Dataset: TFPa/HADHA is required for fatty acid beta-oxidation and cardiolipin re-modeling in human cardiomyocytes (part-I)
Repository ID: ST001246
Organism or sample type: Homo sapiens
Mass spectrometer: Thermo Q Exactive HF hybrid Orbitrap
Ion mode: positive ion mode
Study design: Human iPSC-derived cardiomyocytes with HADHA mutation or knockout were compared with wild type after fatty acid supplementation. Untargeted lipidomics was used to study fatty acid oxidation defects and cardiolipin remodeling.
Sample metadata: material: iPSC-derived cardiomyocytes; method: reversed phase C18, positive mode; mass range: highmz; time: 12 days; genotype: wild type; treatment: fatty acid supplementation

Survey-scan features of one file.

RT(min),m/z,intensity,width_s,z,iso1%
5.58,1472.095,2.1e5,3,-,-
5.58,1542.610,1.8e5,2,-,-
5.58,1889.866,1.0e5,3,2,134
5.59,1892.853,1.6e5,3,-,-
5.59,1903.861,7.5e4,3,-,-
5.60,1905.859,3.9e5,3,2,190
5.60,1310.836,3.5e5,4,-,-
5.60,1953.863,3.4e5,5,-,-
5.60,1927.866,2.6e5,3,1,105
5.60,1939.357,2.6e5,5,1,101
5.60,1914.869,2.3e5,4,1,71
5.60,1951.368,2.1e5,2,1,96
5.60,1605.166,2.0e5,3,-,-
5.60,1915.368,1.9e5,3,1,107
5.60,1904.864,1.7e5,4,-,-
5.60,1881.872,1.7e5,4,-,-
5.60,1965.368,1.5e5,4,-,-
5.60,1544.581,1.0e5,6,-,-
5.60,1554.588,9.1e4,3,1,139
5.61,1550.114,4.3e5,8,-,-
5.61,1558.581,3.5e5,5,1,74
5.61,1895.370,3.4e5,5,1,92
5.61,1492.068,3.2e5,3,1,88
5.61,1939.872,2.7e5,9,1,126
5.61,1895.866,2.6e5,4,2,119
5.61,1929.364,2.3e5,6,-,-
5.61,1910.370,2.2e5,10,1,94
5.61,1924.362,1.8e5,3,-,-
5.61,1946.841,1.7e5,4,2,169
5.61,1911.871,1.7e5,6,1,95
5.61,1467.152,1.6e5,3,-,-
5.61,1550.579,4.2e4,4,-,-
5.61,1482.086,3.6e5,3,1,82
5.61,1956.873,2.8e5,5,-,-
5.61,1533.582,2.3e5,3,-,-
5.61,1537.463,1.8e5,3,-,-
5.61,1630.178,1.6e5,3,1,62
5.61,1443.042,1.6e5,4,-,-
5.61,1894.364,1.4e5,3,-,-
5.61,1924.866,1.4e5,6,-,-
5.61,1936.363,1.3e5,5,-,-
5.61,1536.596,1.2e5,4,-,-
5.62,1574.046,1.9e5,5,1,136
5.62,1563.555,5.1e4,3,-,-
5.63,1536.394,3.5e5,3,1,101
5.63,1954.862,2.0e5,5,2,132
5.63,1897.371,1.2e5,3,-,-
5.63,1897.871,1.1e5,5,-,-
5.63,1514.327,7.0e4,3,-,-
5.64,1907.871,4.2e5,5,2,136
5.64,1611.135,4.1e5,6,1,47
5.64,1929.865,3.4e5,5,2,176
5.64,1938.874,2.1e5,7,-,-
5.64,1957.375,2.0e5,5,1,20
5.64,1512.320,1.9e5,3,-,-
5.64,1923.865,1.9e5,5,-,-
5.64,1685.151,1.5e5,3,1,80
5.64,1926.356,1.3e5,3,1,118
5.64,1634.120,5.0e4,3,-,-
5.65,1546.584,3.1e5,4,2,112
5.65,1955.383,1.9e5,6,2,150
5.65,1952.859,1.4e5,3,-,-
5.65,1935.849,1.3e5,3,-,-
5.65,1572.096,1.0e5,2,-,-
5.65,1572.602,8.5e4,3,-,-
5.66,1918.363,3.7e5,5,2,134
5.66,1580.068,2.7e5,2,-,-
5.66,1331.816,2.1e5,4,-,-
5.66,1535.602,1.8e5,6,-,-
5.66,1560.608,1.4e5,4,-,-
5.66,1557.585,1.3e5,4,-,-
5.66,1583.075,1.1e5,3,-,-
5.66,1569.577,1.0e5,5,-,-
5.66,1964.355,9.7e4,2,-,-
5.66,1969.370,8.6e4,5,-,-
5.66,1965.860,6.2e4,3,2,166
5.67,1439.160,3.8e5,4,-,-
5.67,1602.146,2.9e5,4,1,86
5.67,1522.608,1.7e5,3,-,-
5.67,1893.878,1.1e5,4,1,183
5.67,1946.880,1.0e5,2,-,-
5.67,1539.602,8.9e4,5,-,-
5.67,1913.869,7.7e4,3,-,-
5.67,1543.604,7.3e4,4,-,-
5.68,1601.117,7.1e4,3,-,-
5.69,1634.244,3.6e5,4,1,95
5.69,1616.234,2.7e5,2,1,119
5.69,1569.213,2.4e5,3,-,-
5.69,1592.227,2.2e5,2,-,-
5.69,1981.356,1.9e5,4,1,114
5.69,1926.890,1.5e5,2,-,-
5.69,1913.412,1.5e5,2,-,-
5.69,1548.616,1.1e5,7,1,88
5.69,1932.409,1.0e5,6,-,-
5.69,1454.151,1.0e5,3,1,63
5.69,1506.609,9.4e4,2,-,-
5.69,1558.615,9.1e4,2,-,-
5.69,1648.222,8.8e4,3,1,135
5.69,1518.600,8.6e4,6,1,136
5.69,1565.619,8.1e4,3,-,-
5.69,1935.887,7.8e4,3,-,-
5.69,1553.620,6.9e4,9,-,-
5.69,1514.601,6.8e4,2,-,-
5.69,1569.624,6.5e4,3,-,-
5.69,1623.208,6.3e4,4,-,-
5.69,1544.606,5.8e4,3,-,-
5.69,1794.734,5.1e4,3,-,-
5.70,1219.804,2.5e5,4,1,73
5.70,1914.385,1.5e5,7,-,-
5.70,1903.887,1.4e5,3,-,-
5.70,1904.388,1.4e5,7,-,-
5.70,1913.889,1.4e5,6,-,-
5.70,1879.892,1.1e5,4,-,-
5.70,1530.591,1.0e5,3,-,-
5.70,1890.383,9.8e4,4,-,-
5.70,1940.402,9.7e4,4,-,-
5.70,1886.384,8.9e4,6,-,-
5.70,1947.913,8.8e4,3,-,-
5.70,1779.236,8.0e4,2,-,-
5.70,1882.396,6.3e4,6,2,130
5.72,1633.233,2.8e5,5,-,-
5.72,1887.378,2.2e5,4,-,-
5.72,1240.821,2.1e5,5,1,33
5.72,1615.215,1.6e5,4,-,-
5.72,1447.129,1.6e5,5,-,-
5.72,1593.123,1.5e5,4,-,-
5.72,1929.903,1.3e5,5,-,-
5.72,1905.899,1.2e5,6,-,-
5.72,1507.612,8.9e4,4,-,-
5.72,1782.734,7.1e4,4,-,-
5.72,1542.625,6.0e4,4,-,-
5.72,1779.740,4.5e4,3,-,-
5.73,1883.380,1.0e5,4,2,176
5.73,1515.599,8.2e4,6,1,141
5.73,1511.090,1.8e5,3,-,-
5.73,1891.378,1.8e5,4,2,129
5.73,1918.904,1.4e5,6,-,-
5.73,1941.397,9.7e4,5,1,119
5.73,1520.616,7.9e4,5,-,-
5.73,1881.393,7.7e4,3,-,-
5.73,1878.875,5.5e4,5,-,-
5.74,1632.230,2.9e5,5,-,-
5.74,1289.084,2.7e5,4,1,79
5.74,1888.387,2.6e5,3,1,57
5.74,1523.604,2.3e5,4,1,52
5.74,1933.393,2.0e5,4,1,67
5.74,1650.238,1.9e5,4,1,99
5.74,1895.883,1.9e5,5,2,131
5.74,1911.376,1.9e5,4,-,-
5.74,1918.385,1.8e5,3,-,-
5.74,1526.593,1.8e5,4,1,65
5.74,1910.884,1.7e5,4,1,85
5.74,1913.392,1.7e5,3,-,-
5.74,1933.904,1.6e5,4,1,78
5.74,1908.886,1.5e5,6,-,-
5.74,1904.892,1.5e5,6,-,-
5.74,1921.903,1.5e5,4,1,76
5.74,1531.608,1.4e5,3,1,77
5.74,1907.388,1.4e5,4,2,150
5.74,1928.393,1.3e5,4,1,102
5.74,1534.586,1.3e5,5,1,90
5.74,1654.192,1.3e5,4,1,68
5.74,1502.090,1.3e5,5,1,119
5.74,1905.389,1.3e5,7,-,-
5.74,1938.401,1.3e5,6,1,82
5.74,1529.604,1.3e5,5,-,-
5.74,1884.893,1.1e5,4,1,95
5.74,1885.402,1.1e5,5,-,-
5.74,1946.402,1.1e5,6,1,103
5.74,1556.620,1.1e5,7,1,84
5.74,1925.376,1.1e5,4,2,136
5.74,1547.614,1.0e5,7,-,-
5.74,1543.614,1.0e5,4,1,88
5.74,1931.899,9.7e4,7,-,-
5.74,1875.881,9.6e4,3,-,-
5.74,1512.607,9.5e4,3,-,-
5.74,1564.621,9.1e4,3,-,-
5.74,1931.400,9.0e4,7,-,-
5.74,1927.424,8.8e4,3,-,-
5.74,1554.640,8.2e4,4,-,-
5.75,1566.633,8.3e4,4,1,110
5.76,1947.878,1.4e5,3,-,-
5.76,1915.873,1.3e5,5,1,73
5.76,1550.076,1.2e5,4,-,-
5.76,1537.606,9.8e4,3,-,-
5.76,1949.898,9.1e4,4,1,61
5.76,1548.059,8.8e4,3,-,-
5.76,1963.375,7.8e4,4,-,-
5.76,1970.893,6.8e4,4,-,-
5.76,1577.621,6.1e4,2,-,-
5.76,1559.596,6.0e4,3,-,-
5.76,1989.885,5.9e4,6,-,-
5.76,1994.388,5.2e4,4,-,-
5.77,1568.117,4.2e5,3,1,114
5.77,1552.098,3.8e5,4,1,99
5.77,1612.160,3.4e5,4,1,82
5.77,1684.176,3.0e5,3,1,81
5.77,1610.132,2.2e5,4,1,79
5.77,1508.191,1.5e5,2,-,-
5.77,1551.172,1.5e5,4,-,-
5.77,1608.118,1.3e5,4,1,75
5.77,1930.408,1.3e5,6,-,-
5.77,1937.905,1.2e5,7,1,64
5.77,1965.895,1.1e5,2,1,69
5.77,1633.138,1.1e5,5,1,87
5.77,1958.882,1.1e5,3,1,76
5.77,1968.399,1.1e5,2,1,73
5.77,1638.088,1.0e5,4,1,119
5.77,1935.907,9.2e4,5,2,153
5.77,1941.899,9.0e4,8,1,110
5.77,1982.894,8.5e4,3,1,64
5.77,1926.391,8.4e4,3,-,-
5.77,1974.905,8.4e4,4,-,-
5.77,1540.600,8.1e4,3,-,-
5.77,1950.385,7.9e4,4,1,86
5.77,1953.409,7.7e4,4,-,-
5.77,1959.381,7.6e4,4,-,-
5.77,1974.384,7.5e4,3,-,-
5.77,1579.615,7.3e4,2,1,113
5.77,1978.892,7.1e4,2,-,-
5.77,1571.615,7.1e4,2,1,75
5.77,1549.623,6.9e4,4,-,-
5.77,1963.887,6.8e4,3,-,-
5.77,1953.887,6.3e4,6,2,128
5.77,1992.893,6.2e4,4,1,70
5.77,1555.628,5.9e4,6,-,-
5.77,1584.617,5.5e4,4,-,-
5.78,1977.391,6.9e4,2,1,99
5.78,1706.153,5.7e4,4,1,98
5.78,1964.391,6.4e4,5,1,119
5.79,1527.183,1.6e5,4,-,-
5.79,1632.133,1.1e5,5,-,-
5.79,1575.087,1.1e5,4,1,80
5.79,1593.128,9.7e4,3,-,-
5.79,1936.877,6.6e4,4,-,-
5.79,1967.390,5.4e4,3,-,-
5.79,1958.399,4.9e4,1,-,-
5.79,1990.891,4.8e4,1,-,-
5.79,1964.889,4.7e4,7,-,-
5.79,1588.618,4.3e4,3,-,-
5.79,1578.632,4.2e4,3,-,-
5.79,1987.902,4.2e4,3,-,-
5.79,1595.607,4.0e4,3,-,-
5.79,1590.626,4.0e4,2,1,148
5.79,1625.131,3.9e4,2,1,100
5.79,1604.611,3.8e4,3,2,125
5.79,1661.072,3.8e4,2,-,-
5.79,1556.137,3.6e5,3,1,99
5.79,1422.127,3.2e5,3,1,79
5.79,1642.137,1.7e5,4,1,97
5.79,1444.106,1.3e5,2,1,85
5.79,1616.205,1.1e5,2,1,112
5.79,1307.815,9.5e4,4,1,68
5.79,1981.396,5.7e4,3,-,-
5.79,1971.896,5.5e4,4,-,-
5.79,1976.893,5.3e4,4,-,-
5.79,1993.396,5.2e4,3,-,-
5.79,1961.402,5.0e4,2,-,-
5.79,1570.630,5.0e4,3,-,-
5.79,1420.080,4.6e4,4,-,-
5.79,1987.402,4.6e4,3,-,-
5.79,1991.401,4.4e4,2,-,-
5.79,1637.154,4.2e4,3,-,-
5.79,1979.909,4.0e4,3,-,-
5.79,1984.883,3.9e4,2,1,126
5.79,1582.641,3.7e4,1,-,-
5.79,1290.845,3.7e4,3,-,-
5.80,1571.156,2.3e5,5,-,-
5.80,1578.113,1.5e5,2,1,95
5.80,1638.188,8.2e4,3,1,102
5.80,1520.226,8.0e4,2,-,-
5.80,1466.076,7.7e4,4,1,84
5.80,1664.119,7.7e4,3,1,97
5.80,1383.848,5.7e4,4,1,59
5.80,1334.835,5.4e4,4,-,-
5.80,1573.625,5.0e4,4,-,-
5.80,1597.619,4.6e4,2,-,-
5.80,1599.085,4.6e4,3,1,139
5.80,1994.883,4.4e4,2,1,81
5.80,1607.627,4.2e4,1,1,83
5.80,1563.061,4.0e4,2,-,-
5.80,1558.110,1.2e5,3,-,-
5.80,1352.046,1.1e5,3,1,78
5.80,1386.123,6.6e4,4,1,89
5.80,1540.085,6.2e4,1,1,129
5.80,1957.891,5.5e4,6,1,85
5.80,1654.107,5.4e4,3,1,79
5.80,1575.644,5.3e4,3,-,-
5.80,1988.905,4.9e4,3,-,-
5.80,1977.367,4.2e4,2,-,-
5.80,1616.615,4.2e4,3,-,-
5.80,1562.632,3.8e4,3,-,-
5.81,1568.226,3.6e5,4,1,84
5.81,1320.116,2.9e5,3,1,84
5.81,1598.180,1.7e5,4,-,-
5.81,1619.138,1.5e5,7,-,-
5.81,1374.030,3.9e4,2,1,70
5.81,1986.895,3.7e4,3,-,-
5.82,1552.191,1.7e5,4,-,-
5.82,1576.097,8.3e4,2,1,86
5.82,1333.833,5.6e4,4,-,-
5.82,1565.603,3.8e4,1,1,144
5.83,1441.015,6.5e4,3,-,-
5.83,1641.115,5.8e4,5,-,-
5.83,1474.053,5.7e4,2,1,131
5.83,1619.247,5.5e4,4,-,-
5.83,1250.038,5.4e4,3,1,84
5.83,1564.064,5.1e4,2,-,-
5.83,1528.190,4.5e4,3,-,-
5.83,1370.131,4.1e5,3,1,92
5.83,1346.130,2.1e5,3,1,76
5.83,1347.882,2.0e5,2,1,106
5.83,1344.116,1.3e5,3,1,81
5.83,1471.125,1.2e5,4,-,-
5.83,1595.246,8.8e4,3,-,-
5.83,1338.975,8.7e4,3,1,90
5.83,1556.194,7.6e4,2,-,-
5.83,1334.093,7.0e4,3,1,83
5.83,1328.084,5.8e4,3,1,65
5.83,1929.378,5.2e4,3,-,-
5.83,1306.098,4.8e4,3,-,-
5.83,1438.999,4.6e4,2,1,79
5.83,1910.891,4.3e4,2,-,-
5.83,1976.392,3.9e4,5,-,-
5.83,1566.098,1.5e5,2,1,98
5.83,1417.013,1.2e5,6,1,75
5.83,1963.381,4.0e4,1,-,-
5.83,1946.380,3.8e4,3,-,-
5.83,1562.047,3.7e4,2,-,-
5.84,1325.902,3.1e5,3,1,89
5.84,1370.958,2.1e5,3,1,117
5.84,1413.003,1.1e5,3,1,115
5.84,1202.980,7.7e4,3,1,76
5.84,1588.059,7.2e4,2,1,108
5.84,1910.372,4.5e4,2,-,-
5.84,1949.362,4.5e4,2,1,98
5.84,1637.159,4.4e4,2,-,-
5.84,1490.056,4.4e4,2,-,-
5.84,1423.029,4.3e4,2,1,91
5.84,1946.865,3.7e4,1,-,-
5.84,1400.049,1.5e5,3,1,92
5.84,1500.069,1.1e5,3,1,107
5.84,1952.876,5.7e4,3,-,-
5.84,1520.591,5.7e4,3,-,-
5.84,1515.045,4.5e4,1,-,-
5.84,1444.009,4.4e4,1,-,-
5.84,1933.376,4.0e4,3,-,-
5.84,1968.362,3.9e4,2,-,-
5.85,1446.092,2.9e5,3,1,90
5.85,1448.041,2.4e5,2,1,112
5.85,1276.053,2.2e5,2,1,94
5.85,1462.117,2.0e5,2,1,108
5.85,1516.067,1.8e5,2,1,98
5.85,1386.972,1.5e5,2,1,87
5.85,1412.144,9.2e4,4,1,84
5.85,1469.083,9.0e4,3,-,-
5.85,1508.572,6.2e4,3,1,79
5.85,1538.044,5.9e4,2,-,-
5.85,1472.574,5.4e4,2,-,-
5.85,1528.588,4.3e4,2,-,-
5.86,1448.140,3.6e5,3,1,97
5.86,1492.095,2.6e5,5,1,104
5.86,1634.246,2.4e5,3,1,88
5.86,1470.108,1.7e5,4,1,87
5.86,1254.070,1.6e5,2,1,74
5.86,1870.870,1.3e5,3,2,113
5.86,1345.832,1.3e5,2,1,75
5.86,1882.868,1.2e5,4,1,84
5.86,1585.228,1.2e5,3,-,-
5.86,1859.364,1.2e5,2,1,83
5.86,1485.586,1.2e5,2,1,80
5.86,1846.854,1.2e5,2,1,91
5.86,1870.367,1.2e5,2,1,126
5.86,1436.103,1.1e5,2,-,-
5.86,1453.077,1.0e5,9,-,-
5.86,1824.849,9.1e4,2,2,120
5.86,1847.352,8.8e4,2,2,120
5.86,1823.343,8.1e4,2,1,78
5.86,1834.332,7.7e4,2,1,105
5.86,1857.357,7.0e4,2,2,166
5.86,1917.888,6.9e4,2,1,92
5.86,1461.079,6.8e4,4,-,-
5.86,1433.013,6.0e4,2,-,-
5.86,1927.882,5.9e4,3,-,-
5.86,1531.606,5.7e4,3,-,-
5.86,1533.596,5.7e4,4,-,-
5.86,1844.359,5.1e4,4,2,167
5.86,1544.621,5.1e4,3,-,-
5.86,1832.835,4.9e4,2,-,-
5.87,1862.362,1.9e5,3,1,63
5.87,1860.863,1.7e5,3,1,104
5.87,1451.573,1.4e5,2,2,139
5.87,1632.197,1.4e5,2,1,83
5.87,1883.367,1.3e5,2,1,94
5.87,1828.853,1.2e5,3,-,-
5.87,1829.363,1.1e5,2,-,-
5.87,1826.854,1.1e5,3,2,163
5.87,1489.138,1.0e5,2,-,-
5.87,1835.850,1.0e5,2,2,142
5.87,1630.173,9.2e4,2,-,-
